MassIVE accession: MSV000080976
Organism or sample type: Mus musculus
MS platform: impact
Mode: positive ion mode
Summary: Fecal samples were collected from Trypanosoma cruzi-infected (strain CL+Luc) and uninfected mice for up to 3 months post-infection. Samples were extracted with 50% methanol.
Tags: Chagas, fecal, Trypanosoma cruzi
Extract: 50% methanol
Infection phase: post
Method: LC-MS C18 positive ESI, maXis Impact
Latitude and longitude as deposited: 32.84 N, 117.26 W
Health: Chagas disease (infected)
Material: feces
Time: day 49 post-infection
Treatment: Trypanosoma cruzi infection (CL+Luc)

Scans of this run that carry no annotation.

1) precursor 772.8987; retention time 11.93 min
[
117.0953=995;
453.2972=562;
467.3135=619;
482.3174=597;
496.3310=597;
505.3392=530;
725.4984=999;
725.8386=936;
726.1699=771;
737.5069=557
]

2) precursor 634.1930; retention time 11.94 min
[
158.9690=656;
226.9565=999;
402.2647=565;
467.3118=571;
475.3096=506;
482.3239=512;
540.3596=617;
569.3760=545;
577.3794=613;
631.4066=640
]

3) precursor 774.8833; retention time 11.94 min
[
117.0969=458;
175.1369=422;
438.2880=420;
447.2968=427;
453.2969=455;
482.3144=493;
540.3594=425;
725.5001=778;
725.8344=999;
726.1660=584
]

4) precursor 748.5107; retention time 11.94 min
[
725.5004=925;
725.8350=999;
726.1708=767;
726.5036=338;
726.8372=199;
727.1711=65;
744.8451=262;
745.1793=285;
745.5154=183;
745.8506=97
]

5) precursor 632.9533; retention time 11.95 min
[
158.9693=999;
226.9549=874;
431.2824=660;
438.2905=633;
460.3058=660;
489.3224=577;
511.3351=689;
525.3522=692;
630.4266=653;
631.4061=881
]

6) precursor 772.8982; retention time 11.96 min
[
117.0963=655;
424.2762=499;
438.2922=476;
467.3103=495;
477.3064=477;
511.3383=539;
709.4750=478;
725.5004=771;
725.8354=999;
726.1685=659
]

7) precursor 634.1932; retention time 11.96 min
[
117.0956=761;
158.9684=535;
226.9550=999;
233.1780=577;
410.2677=497;
439.2826=532;
453.2964=681;
467.3193=615;
489.3284=508;
511.3415=588
]

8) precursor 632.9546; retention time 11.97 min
[
226.9561=999;
438.2856=541;
453.2932=624;
460.2990=483;
475.3104=599;
482.3135=535;
496.3242=637;
504.3293=663;
518.3470=516;
631.4108=679
]

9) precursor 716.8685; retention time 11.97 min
[
117.0956=599;
438.2905=568;
447.2961=542;
467.3126=486;
496.3352=443;
505.3372=436;
714.4793=685;
714.7284=943;
714.9781=999;
715.2338=513
]

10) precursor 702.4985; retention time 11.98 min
[
99.0858=895;
117.0962=920;
133.0909=824;
157.1265=999;
175.1363=774;
226.9547=961;
496.3299=995;
598.4046=795;
699.9681=937;
700.4696=762
]

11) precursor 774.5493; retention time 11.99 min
[
99.0858=635;
117.0962=716;
409.2686=641;
453.2974=945;
482.3159=999;
496.3289=701;
511.3366=644;
725.5027=942;
725.8329=758;
726.1691=671
]

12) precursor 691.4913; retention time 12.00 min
[
117.0956=999;
175.1381=756;
439.2813=730;
453.2980=872;
505.3258=696;
533.3510=552;
541.3469=540;
570.3768=622;
689.2074=600;
689.4608=773
]

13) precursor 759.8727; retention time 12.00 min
[
117.0963=843;
175.1395=763;
380.2481=763;
438.2885=758;
460.3004=942;
467.3075=965;
489.3233=977;
496.3319=999;
518.3453=965;
547.3672=670
]

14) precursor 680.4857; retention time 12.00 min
[
410.2554=311;
519.3338=282;
667.4462=399;
676.9634=343;
677.2188=427;
677.4058=782;
677.9489=676;
678.2043=926;
678.4549=999;
678.7031=584
]

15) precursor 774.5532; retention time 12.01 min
[
117.0945=893;
424.2732=752;
438.2895=679;
438.7926=738;
453.2945=771;
467.3097=804;
482.3142=999;
511.3346=641;
725.4960=782;
725.8276=946
]

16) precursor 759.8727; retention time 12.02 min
[
380.2453=761;
409.2673=766;
431.2805=999;
433.2783=854;
438.2893=791;
447.2900=741;
460.3004=855;
467.3080=778;
489.3242=929;
518.3428=771
]

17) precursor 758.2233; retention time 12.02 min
[
117.0949=737;
175.1365=792;
431.2785=591;
438.2870=549;
460.3026=999;
467.3082=808;
505.3348=562;
525.3558=570;
723.4768=536;
737.5041=706
]

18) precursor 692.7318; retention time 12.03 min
[
117.0960=822;
388.2413=805;
409.2687=842;
446.2847=999;
467.3023=913;
504.3269=959;
525.3486=845;
526.3384=882;
583.3869=845;
621.4085=832
]

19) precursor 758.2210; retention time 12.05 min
[
117.0940=999;
402.2585=790;
409.2681=981;
431.2788=787;
438.2905=869;
447.2918=911;
460.3006=982;
467.3070=763;
489.3220=872;
737.4976=963
]

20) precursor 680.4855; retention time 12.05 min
[
391.2314=406;
417.2672=361;
468.3024=354;
504.3230=438;
519.3290=500;
526.3363=397;
667.4253=379;
677.4099=999;
677.9577=596;
678.4508=550
]

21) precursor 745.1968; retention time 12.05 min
[
409.2683=651;
438.2882=771;
447.2907=596;
467.3042=796;
496.3290=675;
505.3322=514;
679.4532=563;
725.4944=999;
725.8294=906;
737.4955=588
]

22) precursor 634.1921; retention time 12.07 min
[
380.2473=595;
409.2696=982;
438.2906=640;
447.2902=742;
467.3078=999;
525.3489=587;
526.3482=604;
554.3702=824;
577.3731=614;
606.4009=605
]

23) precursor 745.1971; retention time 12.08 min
[
409.2689=958;
438.2893=985;
447.2927=979;
467.3110=999;
496.3312=979;
505.3344=724;
525.3508=799;
679.4589=838;
725.8320=784;
737.5004=978
]

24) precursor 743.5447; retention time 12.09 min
[
117.0954=834;
409.2691=963;
438.2862=985;
447.2909=754;
467.3124=999;
496.3305=960;
505.3366=888;
679.4576=736;
737.5029=880;
740.5002=772
]

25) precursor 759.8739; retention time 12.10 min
[
117.0960=896;
431.2852=999;
438.2918=999;
460.3052=916;
489.3256=990;
496.3336=886;
505.3396=880;
525.3527=816;
723.4856=847;
737.5034=896
]

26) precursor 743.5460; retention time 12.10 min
[
117.0954=869;
389.2552=804;
409.2717=847;
438.2928=877;
447.2949=855;
467.3132=894;
496.3323=920;
563.3797=870;
621.4222=899;
737.5064=999
]

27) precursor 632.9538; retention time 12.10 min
[
226.9559=743;
389.2537=697;
409.2715=785;
438.2888=906;
461.2979=749;
496.3371=999;
496.8381=847;
525.3528=855;
525.8554=880;
554.3782=692
]

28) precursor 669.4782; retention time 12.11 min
[
117.0960=281;
226.9542=240;
439.2831=236;
665.9543=474;
666.2118=796;
666.4619=999;
666.7050=706;
666.9509=445;
667.2017=313;
667.4542=354
]

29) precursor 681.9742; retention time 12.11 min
[
117.0961=927;
409.2643=826;
446.2888=999;
453.2979=858;
483.3142=917;
497.3243=871;
511.3409=797;
563.3797=792;
614.4032=851;
679.4583=843
]

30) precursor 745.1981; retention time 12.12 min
[
389.2545=648;
409.2691=976;
438.2901=964;
447.2938=828;
467.3105=999;
496.3323=873;
505.3368=699;
525.3521=694;
679.4603=648;
737.5029=747
]
